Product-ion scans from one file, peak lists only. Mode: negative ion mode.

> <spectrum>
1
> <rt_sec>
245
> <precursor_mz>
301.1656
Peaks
183.1391;100
301.1671;19

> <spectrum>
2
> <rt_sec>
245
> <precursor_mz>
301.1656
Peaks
183.1390;100
301.1664;28

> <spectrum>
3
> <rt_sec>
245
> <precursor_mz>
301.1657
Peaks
183.1391;100
301.1666;29

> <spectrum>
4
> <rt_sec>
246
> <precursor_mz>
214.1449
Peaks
214.1450;100

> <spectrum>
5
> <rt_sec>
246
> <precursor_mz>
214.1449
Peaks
130.0875;52
170.1176;100
214.1450;63

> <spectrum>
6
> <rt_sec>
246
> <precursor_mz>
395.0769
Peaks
395.0771;100

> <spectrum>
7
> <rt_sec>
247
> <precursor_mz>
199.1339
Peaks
199.1339;100

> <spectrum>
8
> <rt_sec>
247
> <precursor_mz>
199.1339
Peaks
181.1239;6
199.1342;100

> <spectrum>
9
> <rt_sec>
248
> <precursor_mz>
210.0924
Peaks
210.0924;100

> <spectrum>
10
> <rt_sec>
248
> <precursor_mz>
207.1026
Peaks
207.1025;100

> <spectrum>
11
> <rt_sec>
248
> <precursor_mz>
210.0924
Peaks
195.0690;35
210.0926;100

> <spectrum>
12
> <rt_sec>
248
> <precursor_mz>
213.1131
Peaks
213.1131;100

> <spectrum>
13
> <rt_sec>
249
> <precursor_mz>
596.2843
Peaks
596.2842;100

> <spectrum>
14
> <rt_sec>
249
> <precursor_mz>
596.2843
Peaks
157.0871;50
171.1028;50
536.2630;100
550.2781;12
596.2836;70

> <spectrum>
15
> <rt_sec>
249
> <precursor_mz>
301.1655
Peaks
183.1392;100
227.1290;8
258.0772;15
259.0806;99
301.1657;40

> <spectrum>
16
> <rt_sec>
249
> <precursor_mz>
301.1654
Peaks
183.1392;56
227.1293;5
258.0775;14
259.0807;100
301.1663;22

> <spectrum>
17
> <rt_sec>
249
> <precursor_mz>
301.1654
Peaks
183.1392;51
258.0771;15
259.0806;100
301.1659;21

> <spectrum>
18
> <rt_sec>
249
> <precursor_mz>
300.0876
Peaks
258.0769;1
300.0878;100

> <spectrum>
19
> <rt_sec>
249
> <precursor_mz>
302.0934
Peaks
300.0878;100

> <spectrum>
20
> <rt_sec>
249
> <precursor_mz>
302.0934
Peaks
184.1425;38
260.0829;100
302.0936;71

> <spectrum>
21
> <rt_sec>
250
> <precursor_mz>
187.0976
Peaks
125.0973;100
187.0977;69

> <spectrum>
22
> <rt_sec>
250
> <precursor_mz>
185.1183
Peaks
185.1185;100

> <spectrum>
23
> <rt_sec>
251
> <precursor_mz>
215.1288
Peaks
215.1289;100

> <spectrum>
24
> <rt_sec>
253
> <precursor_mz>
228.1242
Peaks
84.0454;100
228.1254;22

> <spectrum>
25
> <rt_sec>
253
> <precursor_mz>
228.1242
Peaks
84.0453;100
228.1248;20

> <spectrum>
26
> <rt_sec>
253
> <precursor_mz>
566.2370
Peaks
566.2371;100

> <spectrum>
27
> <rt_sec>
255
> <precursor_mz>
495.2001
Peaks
495.2000;100

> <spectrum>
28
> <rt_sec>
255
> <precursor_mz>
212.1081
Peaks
196.0769;18
212.1083;100

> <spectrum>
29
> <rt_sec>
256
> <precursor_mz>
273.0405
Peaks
273.0406;100

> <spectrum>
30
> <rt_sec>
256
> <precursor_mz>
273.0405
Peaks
123.0088;9
273.0403;100

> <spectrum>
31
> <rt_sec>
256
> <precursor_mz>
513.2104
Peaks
513.2104;100

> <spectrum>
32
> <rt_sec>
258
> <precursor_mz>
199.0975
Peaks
199.0976;100

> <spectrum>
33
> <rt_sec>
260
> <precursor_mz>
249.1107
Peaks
249.1111;100

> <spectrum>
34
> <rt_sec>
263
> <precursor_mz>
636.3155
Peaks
636.3152;100

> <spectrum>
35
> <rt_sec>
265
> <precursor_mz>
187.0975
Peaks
125.0972;100
187.0976;75

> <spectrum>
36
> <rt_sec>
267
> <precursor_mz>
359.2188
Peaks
331.2280;41
332.2313;9
359.2189;100

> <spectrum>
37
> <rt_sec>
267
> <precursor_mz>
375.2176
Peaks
331.2281;100
375.2184;41

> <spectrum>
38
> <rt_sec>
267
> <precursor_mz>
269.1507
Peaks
155.0824;100
269.1507;96

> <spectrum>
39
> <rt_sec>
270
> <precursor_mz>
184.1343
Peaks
184.1347;100

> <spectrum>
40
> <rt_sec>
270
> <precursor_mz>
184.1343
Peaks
184.1136;49
184.1347;100

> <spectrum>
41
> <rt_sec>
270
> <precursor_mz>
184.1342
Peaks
156.1395;12
184.1339;100

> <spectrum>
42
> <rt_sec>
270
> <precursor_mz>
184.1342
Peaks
184.1132;45
184.1342;100

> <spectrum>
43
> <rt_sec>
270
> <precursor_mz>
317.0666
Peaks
317.0666;100

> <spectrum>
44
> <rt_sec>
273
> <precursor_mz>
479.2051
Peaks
479.2052;100

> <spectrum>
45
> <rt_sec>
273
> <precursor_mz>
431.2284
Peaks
431.2285;100

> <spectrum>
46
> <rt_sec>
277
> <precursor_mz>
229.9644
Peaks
227.9667;100
229.9644;98

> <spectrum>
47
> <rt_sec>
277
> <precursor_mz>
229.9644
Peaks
80.9167;100
229.9646;39

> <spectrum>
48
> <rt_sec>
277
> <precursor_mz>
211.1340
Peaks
211.1340;100

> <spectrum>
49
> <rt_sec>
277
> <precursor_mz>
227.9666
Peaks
78.9187;100
227.9668;15

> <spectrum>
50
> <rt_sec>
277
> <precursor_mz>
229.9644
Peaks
80.9167;100
229.9645;18

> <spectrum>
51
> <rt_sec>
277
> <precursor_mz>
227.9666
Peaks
78.9187;100
227.9666;30

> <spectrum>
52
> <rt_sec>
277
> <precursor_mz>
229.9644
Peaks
80.9167;100
185.9747;6
229.9647;41

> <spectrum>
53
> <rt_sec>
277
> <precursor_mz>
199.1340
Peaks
199.1341;100

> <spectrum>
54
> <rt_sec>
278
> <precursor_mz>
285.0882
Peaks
78.9589;95
137.0357;43
241.0986;100

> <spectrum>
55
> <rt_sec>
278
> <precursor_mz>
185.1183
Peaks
185.1182;100

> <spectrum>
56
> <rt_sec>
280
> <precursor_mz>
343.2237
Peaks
343.2237;100

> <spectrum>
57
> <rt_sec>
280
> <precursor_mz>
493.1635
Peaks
117.0194;17
313.1813;12
457.1873;48
493.1599;100

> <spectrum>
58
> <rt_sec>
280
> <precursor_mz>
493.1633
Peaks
117.0193;14
425.1511;14
449.1500;13
457.1874;49
493.1584;100

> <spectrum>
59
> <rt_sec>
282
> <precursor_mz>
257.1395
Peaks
257.1395;100

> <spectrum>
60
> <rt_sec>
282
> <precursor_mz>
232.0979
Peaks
188.1084;32
232.0982;100

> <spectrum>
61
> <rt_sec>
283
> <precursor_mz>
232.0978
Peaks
232.0977;100

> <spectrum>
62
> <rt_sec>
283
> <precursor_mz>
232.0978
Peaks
188.1081;29
232.0979;100

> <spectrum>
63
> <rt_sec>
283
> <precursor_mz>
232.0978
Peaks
188.1082;32
232.0980;100

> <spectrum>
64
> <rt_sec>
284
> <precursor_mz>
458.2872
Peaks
458.2874;100

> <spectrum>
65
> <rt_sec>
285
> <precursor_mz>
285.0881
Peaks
243.0775;100
285.0881;42

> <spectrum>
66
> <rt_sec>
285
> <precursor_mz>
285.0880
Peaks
243.0773;84
285.0882;100

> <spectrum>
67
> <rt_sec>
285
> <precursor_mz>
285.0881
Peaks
243.0773;66
285.0882;100

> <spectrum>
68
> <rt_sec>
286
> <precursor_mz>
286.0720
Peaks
286.0720;100

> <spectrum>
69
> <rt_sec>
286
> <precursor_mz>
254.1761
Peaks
254.1762;100

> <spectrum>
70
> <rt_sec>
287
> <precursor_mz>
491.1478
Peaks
491.1385;100

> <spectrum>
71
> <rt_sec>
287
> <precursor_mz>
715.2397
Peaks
259.0613;100

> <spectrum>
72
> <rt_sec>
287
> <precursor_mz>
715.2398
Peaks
259.0612;100

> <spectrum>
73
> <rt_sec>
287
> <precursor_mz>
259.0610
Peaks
244.0379;8
259.0609;100

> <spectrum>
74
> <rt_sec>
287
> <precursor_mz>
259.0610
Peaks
59.0135;8
231.0661;5
244.0372;7
259.0588;100

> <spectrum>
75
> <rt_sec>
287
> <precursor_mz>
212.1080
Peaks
182.0613;9
212.1083;100

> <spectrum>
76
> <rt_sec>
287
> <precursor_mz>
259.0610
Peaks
244.0377;7
259.0607;100

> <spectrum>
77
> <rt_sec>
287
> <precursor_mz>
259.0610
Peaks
59.0135;8
231.0661;6
244.0373;7
259.0581;100

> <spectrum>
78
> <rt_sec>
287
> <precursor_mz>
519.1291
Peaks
519.1290;100

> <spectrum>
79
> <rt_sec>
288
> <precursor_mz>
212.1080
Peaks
182.0613;9
212.1083;100

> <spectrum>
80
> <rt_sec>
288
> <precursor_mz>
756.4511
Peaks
96.0092;37
157.1346;52
235.1816;38
252.2081;59
270.2187;61
309.2296;70
638.4248;100
664.4393;36
708.4307;39
726.4419;66
756.4514;85

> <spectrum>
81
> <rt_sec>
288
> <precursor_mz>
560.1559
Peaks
560.1559;100

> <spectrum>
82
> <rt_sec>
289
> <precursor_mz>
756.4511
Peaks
560.1559;100
561.1592;31
562.1627;6
756.4511;56

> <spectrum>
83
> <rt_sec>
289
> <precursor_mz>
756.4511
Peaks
241.1561;7
270.2188;6
309.2298;7
327.2402;14
396.2619;12
638.4248;16
664.4376;6
690.4196;5
708.4305;7
726.4415;11
738.4423;6
756.4520;100

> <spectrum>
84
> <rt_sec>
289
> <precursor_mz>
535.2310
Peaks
78.9589;89
171.1023;21
535.2365;100

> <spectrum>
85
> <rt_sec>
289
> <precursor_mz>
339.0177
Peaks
339.0178;100

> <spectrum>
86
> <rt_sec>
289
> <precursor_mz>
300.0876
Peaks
258.0773;100
300.0880;78

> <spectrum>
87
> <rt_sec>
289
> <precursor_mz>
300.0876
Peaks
258.0774;100
300.0880;79

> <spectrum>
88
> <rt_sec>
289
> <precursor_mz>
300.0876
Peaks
258.0773;100
300.0880;94

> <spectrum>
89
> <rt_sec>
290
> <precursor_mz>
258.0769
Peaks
258.0769;100

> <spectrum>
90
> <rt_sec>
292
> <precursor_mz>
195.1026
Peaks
195.1026;100

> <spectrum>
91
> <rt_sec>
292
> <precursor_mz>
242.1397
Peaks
198.1501;100
242.1402;6
